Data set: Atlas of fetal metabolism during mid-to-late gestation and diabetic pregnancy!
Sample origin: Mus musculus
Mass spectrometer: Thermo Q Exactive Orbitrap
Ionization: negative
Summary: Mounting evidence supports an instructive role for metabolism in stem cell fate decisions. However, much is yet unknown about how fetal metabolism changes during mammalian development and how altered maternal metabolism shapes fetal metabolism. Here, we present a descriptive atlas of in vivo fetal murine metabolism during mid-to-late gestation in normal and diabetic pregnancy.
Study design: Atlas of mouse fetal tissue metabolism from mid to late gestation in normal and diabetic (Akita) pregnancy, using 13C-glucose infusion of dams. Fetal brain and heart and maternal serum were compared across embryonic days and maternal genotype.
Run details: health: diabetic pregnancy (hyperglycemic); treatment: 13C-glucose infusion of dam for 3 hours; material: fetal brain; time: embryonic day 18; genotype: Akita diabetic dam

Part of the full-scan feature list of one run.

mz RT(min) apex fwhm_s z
185.0264 24.06 3.8e4 33 -
184.9331 24.06 3.6e4 84 -
94.9693 24.06 3.0e4 40 -
183.0003 24.06 2.0e4 65 -
169.0859 24.06 1.3e4 73 -
183.0286 24.12 1.2e5 37 -
95.0035 24.12 3.1e4 33 -
166.1094 24.12 2.2e4 73 -
166.0750 24.12 1.5e4 40 -
166.0602 24.24 1.4e4 22 -
94.9767 24.24 1.3e4 87 -
380.9048 24.43 4.1e4 163 -
182.9826 24.43 1.9e4 44 -
166.0457 24.43 1.4e4 29 -
301.9311 24.49 1.7e4 160 -
167.0525 24.49 1.6e4 51 -
94.9547 24.55 2.7e4 98 -
166.0599 24.55 1.5e4 59 -
379.9083 24.61 2.3e4 153 -
184.9879 24.73 3.4e4 80 -
182.9274 24.73 2.5e4 29 -
94.9697 24.79 2.4e4 62 -
182.9303 24.85 4.2e4 116 -
94.9915 24.91 3.8e4 25 -
302.9274 24.91 2.9e4 206 -
184.9308 24.91 2.5e4 40 -
182.9872 25.22 8.2e4 18 -
166.0310 25.28 2.1e4 40 -
184.8931 25.34 3.7e4 43 -
166.0766 25.34 2.6e4 148 -
79.9556 25.34 2.4e4 232 -
182.9336 25.40 8.4e4 14 -
167.0526 25.40 1.7e4 36 -
94.9916 25.46 4.0e4 44 -
166.0457 25.46 1.5e4 73 -
169.0858 25.46 1.4e4 76 -
166.0749 25.52 2.2e4 69 -
182.9462 25.52 2.0e4 57 -
166.0603 25.64 1.5e4 87 -
182.8972 25.70 1.1e5 94 -
182.9426 25.76 1.4e4 47 -
167.0525 25.82 1.8e4 22 -
166.0459 25.88 1.7e4 175 -
166.0470 25.88 1.3e4 29 -
165.9978 25.94 2.0e4 43 -
184.8934 26.06 3.3e4 76 -
184.9669 26.12 5.9e4 185 -
166.0604 26.12 1.6e4 36 -
182.8952 26.36 5.8e4 25 -
167.0524 26.36 1.6e4 39 -
182.9964 26.42 3.5e4 25 -
184.9517 26.42 2.6e4 43 -
194.9049 26.66 3.2e4 32 -
166.0781 26.66 2.2e4 50 -
166.0314 26.66 2.0e4 46 -
94.9698 26.66 1.3e4 46 -
183.0294 26.72 1.2e5 28 -
166.1099 26.72 2.6e4 46 -
95.0038 26.72 1.6e4 46 -
182.9557 26.83 9.3e4 251 -
167.0526 26.89 2.2e4 63 -
182.9874 27.01 7.9e4 32 -
182.9926 27.01 5.8e4 43 -
166.0291 27.01 2.5e4 46 -
182.8978 27.13 1.1e5 39 -
184.8941 27.13 3.7e4 56 -
79.9556 27.13 2.7e4 60 -
183.0268 27.19 8.2e4 21 -
184.9684 27.24 2.0e4 64 -
185.0281 27.36 2.7e4 17 -
182.9298 27.42 4.2e4 70 -
182.9813 27.42 2.1e4 14 -
182.9553 27.48 8.3e4 120 -
182.9984 27.48 2.9e4 28 -
183.0297 27.71 8.7e4 45 -
182.9384 27.82 7.2e4 21 -
